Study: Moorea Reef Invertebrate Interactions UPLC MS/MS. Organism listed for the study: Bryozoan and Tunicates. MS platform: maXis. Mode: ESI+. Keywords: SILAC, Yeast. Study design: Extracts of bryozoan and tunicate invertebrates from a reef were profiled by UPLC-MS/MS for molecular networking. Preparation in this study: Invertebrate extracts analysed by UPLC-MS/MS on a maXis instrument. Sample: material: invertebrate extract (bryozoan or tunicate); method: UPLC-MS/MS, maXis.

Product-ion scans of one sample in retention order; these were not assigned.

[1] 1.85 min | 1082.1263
161.104/100.0;560.253/69.4;144.078/67.3;145.082/57.1;79.921/45.9;
103.867/42.8;158.057/35.7;115.978/27.5;303.032/6.1

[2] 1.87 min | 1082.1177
144.080/100.0;161.108/44.8;162.101/23.8;144.101/20.6;135.003/13.9;
145.077/13.1;157.083/13.1;156.060/12.7;1007.053/11.9;825.189/9.9;
983.479/7.1

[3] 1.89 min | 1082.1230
144.082/100.0;145.080/35.0;157.081/31.2;910.107/26.2;161.105/24.4;
943.989/20.0;880.560/16.2;921.994/15.6;160.938/14.4;965.653/13.1;
121.949/7.5;231.202/3.8;389.884/3.1

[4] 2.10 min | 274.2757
134.940/100.0;218.972/52.4;234.953/51.7;228.922/49.2;110.072/47.5;
179.109/42.6;106.090/41.0;199.927/41.0;216.940/39.4;186.917/38.5;
100.073/36.1;170.963/36.1;230.918/35.3;176.917/33.6

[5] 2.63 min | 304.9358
261.907/100.0;243.924/77.5;263.908/62.3;269.920/62.3;153.007/61.2;
242.008/61.2;303.101/59.2;162.935/54.1;240.904/53.1;274.182/53.1;
47.945/51.0;185.136/51.0;245.892/50.0;246.906/50.0

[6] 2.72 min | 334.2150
129.104/100.0;186.031/67.0;197.094/56.0;245.090/56.0;137.044/51.0;
198.854/51.0;243.920/46.0;135.009/45.0;257.116/45.0;176.082/44.0;
258.898/44.0;275.983/44.0;311.198/44.0;327.170/43.0

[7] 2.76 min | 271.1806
110.074/100.0;197.100/93.8;199.009/64.9;222.919/62.9;143.124/61.9;
203.120/55.7;245.909/54.6;260.196/54.6;129.099/52.6;167.092/52.6;
259.917/52.6;183.143/51.6;221.108/51.6;193.107/50.5

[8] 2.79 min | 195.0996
174.976/100.0;120.954/55.4;136.949/50.0;151.995/41.5;152.950/37.7;
114.967/33.1;143.072/32.3;128.141/30.8;138.961/30.0;156.974/30.0;
126.834/26.9;158.971/23.8;154.952/23.1;113.960/21.5

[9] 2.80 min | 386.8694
289.162/100.0;272.136/72.6;129.099/51.1;143.116/51.1;276.915/48.1;
334.092/46.7;253.163/44.4;290.899/43.0;332.689/43.0;171.109/41.5;
175.117/41.5;355.383/41.5;287.239/40.7;280.688/40.0

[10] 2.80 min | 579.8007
579.795/100.0;486.814/41.8;135.007/39.7;399.134/39.7;474.973/37.6;
345.036/36.2;426.514/34.8;472.354/34.8;543.020/30.5;442.232/29.8;
512.573/29.8;471.891/28.4;500.856/25.5;204.083/24.8

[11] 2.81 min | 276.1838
162.920/100.0;216.934/81.1;163.967/76.9;274.300/58.9;216.905/57.9;
262.905/57.9;234.948/53.7;206.920/52.6;79.058/51.6;237.931/51.6;
124.018/49.5;161.024/47.4;156.991/46.3;167.910/46.3

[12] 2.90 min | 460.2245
120.082/100.0;219.106/87.2;316.137/62.4;327.224/55.6;342.153/53.9;
346.423/45.3;367.178/45.3;454.242/45.3;299.721/44.4;387.052/43.6;
394.165/43.6;159.076/41.9;212.136/41.9;215.122/41.9
